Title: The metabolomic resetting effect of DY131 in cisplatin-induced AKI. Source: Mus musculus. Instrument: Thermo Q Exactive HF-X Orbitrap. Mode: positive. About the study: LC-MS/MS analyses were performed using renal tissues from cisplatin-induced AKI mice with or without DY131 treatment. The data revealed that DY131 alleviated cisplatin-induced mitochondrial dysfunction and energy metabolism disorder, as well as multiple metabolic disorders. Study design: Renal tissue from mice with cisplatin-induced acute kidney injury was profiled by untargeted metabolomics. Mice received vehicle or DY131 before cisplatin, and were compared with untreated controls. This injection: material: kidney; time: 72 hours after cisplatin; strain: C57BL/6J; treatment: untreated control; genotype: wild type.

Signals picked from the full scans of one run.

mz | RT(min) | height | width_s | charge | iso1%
536.2 | 2.45 | 3.5e4 | 10 | - | -
256.1 | 2.47 | 6.7e4 | 18 | - | -
258.1 | 2.47 | 6.6e4 | 14 | - | -
577.5 | 2.47 | 3.1e4 | 8 | - | -
172.1 | 2.47 | 2.5e4 | 5 | - | -
150.1 | 2.49 | 3.2e5 | 6 | - | -
169.1 | 2.49 | 2.5e5 | 28 | - | -
789.6 | 2.49 | 2.4e5 | 6 | - | -
96.0 | 2.49 | 9.0e4 | 45 | - | -
109.1 | 2.49 | 7.9e4 | 14 | - | -
237.2 | 2.49 | 6.6e4 | 13 | - | -
262.1 | 2.49 | 3.1e4 | 6 | - | -
720.6 | 2.50 | 2.4e5 | 31 | - | -
575.5 | 2.50 | 4.9e4 | 18 | - | -
238.1 | 2.50 | 4.9e4 | 14 | - | -
265.1 | 2.50 | 4.2e4 | 8 | - | -
174.1 | 2.50 | 3.2e4 | 13 | - | -
75.3 | 2.50 | 3.2e4 | 14 | - | -
90.1 | 2.52 | 1.5e5 | 10 | - | -
186.1 | 2.52 | 8.0e4 | 9 | - | -
220.1 | 2.52 | 6.5e4 | 26 | - | -
179.1 | 2.52 | 5.1e4 | 16 | - | -
228.2 | 2.52 | 4.4e4 | 8 | - | -
360.2 | 2.52 | 3.8e4 | 13 | - | -
143.1 | 2.53 | 1.2e5 | 16 | - | -
98.1 | 2.53 | 9.0e4 | 27 | - | -
361.2 | 2.53 | 4.6e4 | 7 | - | -
86.1 | 2.55 | 2.8e5 | 18 | - | -
162.1 | 2.55 | 2.4e5 | 29 | - | -
323.1 | 2.55 | 7.2e4 | 16 | - | -
115.1 | 2.55 | 6.2e4 | 11 | - | -
164.1 | 2.55 | 5.3e4 | 14 | - | -
243.1 | 2.55 | 4.4e4 | 6 | - | -
83.1 | 2.56 | 2.9e5 | 9 | - | -
326.1 | 2.56 | 2.6e5 | 19 | - | -
140.1 | 2.56 | 2.5e5 | 8 | - | -
340.1 | 2.56 | 2.1e5 | 36 | - | -
253.1 | 2.56 | 2.0e5 | 7 | - | -
138.1 | 2.56 | 1.9e5 | 35 | - | -
288.3 | 2.56 | 1.4e5 | 27 | - | -
180.1 | 2.56 | 9.5e4 | 8 | - | -
303.1 | 2.56 | 9.3e4 | 21 | - | -
159.1 | 2.56 | 8.5e4 | 17 | - | -
141.1 | 2.56 | 6.8e4 | 38 | - | -
414.3 | 2.56 | 5.6e4 | 6 | - | -
155.1 | 2.56 | 5.3e4 | 22 | - | -
210.0 | 2.56 | 3.3e4 | 7 | - | -
165.1 | 2.58 | 2.6e5 | 18 | - | -
104.1 | 2.58 | 2.6e5 | 22 | - | -
99.1 | 2.58 | 2.2e5 | 32 | - | -
337.1 | 2.58 | 1.2e5 | 17 | - | -
178.1 | 2.58 | 1.1e5 | 16 | - | -
89.1 | 2.58 | 1.1e5 | 15 | - | -
127.1 | 2.58 | 9.3e4 | 5 | - | -
81.1 | 2.58 | 9.0e4 | 14 | - | -
166.1 | 2.58 | 8.6e4 | 12 | - | -
249.0 | 2.58 | 6.2e4 | 6 | - | -
196.1 | 2.58 | 3.8e4 | 24 | - | -
149.0 | 2.58 | 3.1e4 | 8 | - | -
213.1 | 2.58 | 3.0e4 | 5 | - | -
247.1 | 2.59 | 1.5e5 | 17 | - | -
194.2 | 2.59 | 1.1e5 | 7 | - | -
116.1 | 2.59 | 7.6e4 | 36 | - | -
325.1 | 2.59 | 7.3e4 | 10 | - | -
313.3 | 2.59 | 6.5e4 | 11 | - | -
148.1 | 2.59 | 4.0e4 | 11 | - | -
151.1 | 2.61 | 2.3e5 | 6 | - | -
154.1 | 2.61 | 1.8e5 | 9 | - | -
167.2 | 2.61 | 8.1e4 | 8 | - | -
129.1 | 2.62 | 2.8e5 | 22 | - | -
208.2 | 2.62 | 2.5e5 | 93 | - | -
290.1 | 2.62 | 2.4e5 | 8 | - | -
74.1 | 2.62 | 2.0e5 | 12 | - | -
366.3 | 2.62 | 1.5e5 | 6 | - | -
120.1 | 2.62 | 1.3e5 | 27 | - | -
283.1 | 2.62 | 8.3e4 | 7 | - | -
200.0 | 2.62 | 7.2e4 | 21 | - | -
118.1 | 2.62 | 6.9e4 | 26 | - | -
298.1 | 2.62 | 6.8e4 | 17 | - | -
195.1 | 2.62 | 5.2e4 | 21 | - | -
385.3 | 2.64 | 3.4e5 | 12 | - | -
97.0 | 2.64 | 2.4e5 | 7 | - | -
193.1 | 2.64 | 2.2e5 | 14 | - | -
140.1 | 2.64 | 1.9e5 | 4 | - | -
368.4 | 2.64 | 1.2e5 | 7 | - | -
342.3 | 2.64 | 1.1e5 | 5 | - | -
557.3 | 2.64 | 7.7e4 | 9 | - | -
336.1 | 2.65 | 2.0e5 | 5 | - | -
882.6 | 2.65 | 1.6e5 | 5 | - | -
182.0 | 2.65 | 6.8e4 | 15 | - | -
886.6 | 2.67 | 1.3e5 | 5 | - | -
884.6 | 2.68 | 1.0e5 | 4 | - | -
508.3 | 2.70 | 2.4e5 | 4 | - | -
862.6 | 2.70 | 2.2e5 | 4 | - | -
244.3 | 2.70 | 2.0e5 | 4 | - | -
633.5 | 2.70 | 1.8e5 | 5 | - | -
139.0 | 2.71 | 2.6e5 | 6 | - | -
607.5 | 2.71 | 1.7e5 | 4 | - | -
93.2 | 2.80 | 1.3e5 | 13 | - | -
256.3 | 2.83 | 2.8e5 | 20 | - | -
700.5 | 2.85 | 2.5e5 | 4 | - | -
601.5 | 2.89 | 2.6e5 | 4 | - | -
603.5 | 2.89 | 1.7e5 | 5 | - | -
239.1 | 2.89 | 1.3e5 | 9 | - | -
73.1 | 2.89 | 8.0e4 | 7 | - | -
749.6 | 2.91 | 3.4e5 | 4 | - | -
199.0 | 2.92 | 3.2e5 | 17 | - | -
126.1 | 2.92 | 2.5e5 | 13 | - | -
201.0 | 2.92 | 1.5e5 | 6 | - | -
690.5 | 2.94 | 1.6e5 | 5 | - | -
90.1 | 2.94 | 1.4e5 | 10 | - | -
170.1 | 2.94 | 1.2e5 | 6 | - | -
384.1 | 2.94 | 1.1e5 | 4 | - | -
83.1 | 2.97 | 3.1e5 | 13 | - | -
86.1 | 2.97 | 2.9e5 | 20 | - | -
285.1 | 2.97 | 2.8e5 | 7 | - | -
206.1 | 2.97 | 2.6e5 | 8 | - | -
140.1 | 2.97 | 2.0e5 | 13 | - | -
678.5 | 2.97 | 1.8e5 | 4 | - | -
211.1 | 2.97 | 1.6e5 | 9 | - | -
95.1 | 2.97 | 9.6e4 | 4 | - | -
143.1 | 2.97 | 9.2e4 | 5 | - | -
89.1 | 2.97 | 8.8e4 | 4 | - | -
81.0 | 2.97 | 7.6e4 | 5 | - | -
118.1 | 2.97 | 7.1e4 | 4 | - | -
99.1 | 2.98 | 2.3e5 | 10 | - | -
97.0 | 2.98 | 2.0e5 | 12 | - | -
113.0 | 2.98 | 1.6e5 | 5 | - | -
100.1 | 2.98 | 1.4e5 | 11 | - | -
824.6 | 2.98 | 1.2e5 | 4 | - | -
195.1 | 2.98 | 6.4e4 | 4 | - | -
124.1 | 3.00 | 1.7e5 | 11 | - | -
88.1 | 3.00 | 1.6e5 | 12 | - | -
162.1 | 3.00 | 1.4e5 | 7 | - | -
253.1 | 3.00 | 1.3e5 | 5 | - | -
177.1 | 3.00 | 1.2e5 | 6 | - | -
310.2 | 3.00 | 6.5e4 | 4 | - | -
237.2 | 3.00 | 6.4e4 | 4 | - | -
112.1 | 3.01 | 2.8e5 | 10 | - | -
169.1 | 3.01 | 2.6e5 | 7 | - | -
247.1 | 3.03 | 2.8e5 | 5 | - | -
305.2 | 3.14 | 3.5e5 | 5 | - | -
448.2 | 3.14 | 3.4e5 | 4 | - | -
340.1 | 3.16 | 3.3e5 | 14 | - | -
126.1 | 3.16 | 3.0e5 | 15 | - | -
499.1 | 3.16 | 1.6e5 | 4 | - | -
285.1 | 3.17 | 2.7e5 | 19 | - | -
446.1 | 3.17 | 1.9e5 | 5 | - | -
287.0 | 3.17 | 1.5e5 | 5 | - | -
552.1 | 3.17 | 1.5e5 | 4 | - | -
150.1 | 3.19 | 1.2e5 | 10 | - | -
497.1 | 3.19 | 8.4e4 | 4 | - | -
240.1 | 3.20 | 2.9e5 | 4 | - | -
323.1 | 3.20 | 1.7e5 | 9 | - | -
239.1 | 3.22 | 2.8e5 | 5 | - | -
157.0 | 3.22 | 2.4e5 | 8 | - | -
139.0 | 3.22 | 2.2e5 | 15 | - | -
809.6 | 3.22 | 1.5e5 | 6 | - | -
153.1 | 3.22 | 1.2e5 | 7 | - | -
192.1 | 3.22 | 8.9e4 | 7 | - | -
83.1 | 3.23 | 3.0e5 | 16 | - | -
121.0 | 3.23 | 1.1e5 | 5 | - | -
163.1 | 3.23 | 8.6e4 | 26 | - | -
116.0 | 3.23 | 8.3e4 | 5 | - | -
769.6 | 3.23 | 6.0e4 | 13 | - | -
147.0 | 3.25 | 2.6e5 | 23 | - | -
326.1 | 3.25 | 2.4e5 | 14 | - | -
247.1 | 3.25 | 2.2e5 | 15 | - | -
97.0 | 3.25 | 2.1e5 | 14 | - | -
337.1 | 3.25 | 1.6e5 | 17 | - | -
256.1 | 3.25 | 1.4e5 | 15 | - | -
143.1 | 3.25 | 1.1e5 | 17 | - | -
98.1 | 3.25 | 9.9e4 | 9 | - | -
170.1 | 3.25 | 7.3e4 | 24 | - | -
764.5 | 3.25 | 6.7e4 | 10 | - | -
198.1 | 3.25 | 5.5e4 | 5 | - | -
152.1 | 3.25 | 5.2e4 | 15 | - | -
279.2 | 3.26 | 3.0e5 | 5 | - | -
731.6 | 3.26 | 2.6e5 | 7 | - | -
482.4 | 3.26 | 1.4e5 | 5 | - | -
253.1 | 3.26 | 1.2e5 | 17 | - | -
238.1 | 3.26 | 7.8e4 | 7 | - | -
169.1 | 3.28 | 2.9e5 | 18 | - | -
554.3 | 3.28 | 2.7e5 | 5 | - | -
303.1 | 3.28 | 1.1e5 | 22 | - | -
80.0 | 3.28 | 8.8e4 | 8 | - | -
717.6 | 3.28 | 8.3e4 | 5 | - | -
228.1 | 3.28 | 4.6e4 | 7 | - | -
168.1 | 3.28 | 4.1e4 | 9 | - | -
456.4 | 3.30 | 3.3e5 | 5 | - | -
108.1 | 3.30 | 2.9e5 | 17 | - | -
530.3 | 3.30 | 2.7e5 | 3 | - | -
88.1 | 3.30 | 2.3e5 | 16 | - | -
343.3 | 3.30 | 1.9e5 | 6 | - | -
741.5 | 3.30 | 1.6e5 | 8 | - | -
722.5 | 3.30 | 1.5e5 | 6 | - | -
298.1 | 3.30 | 8.8e4 | 9 | - | -
116.1 | 3.30 | 7.7e4 | 7 | - | -
209.1 | 3.30 | 7.0e4 | 25 | - | -
391.8 | 3.31 | 2.4e5 | 5 | - | -
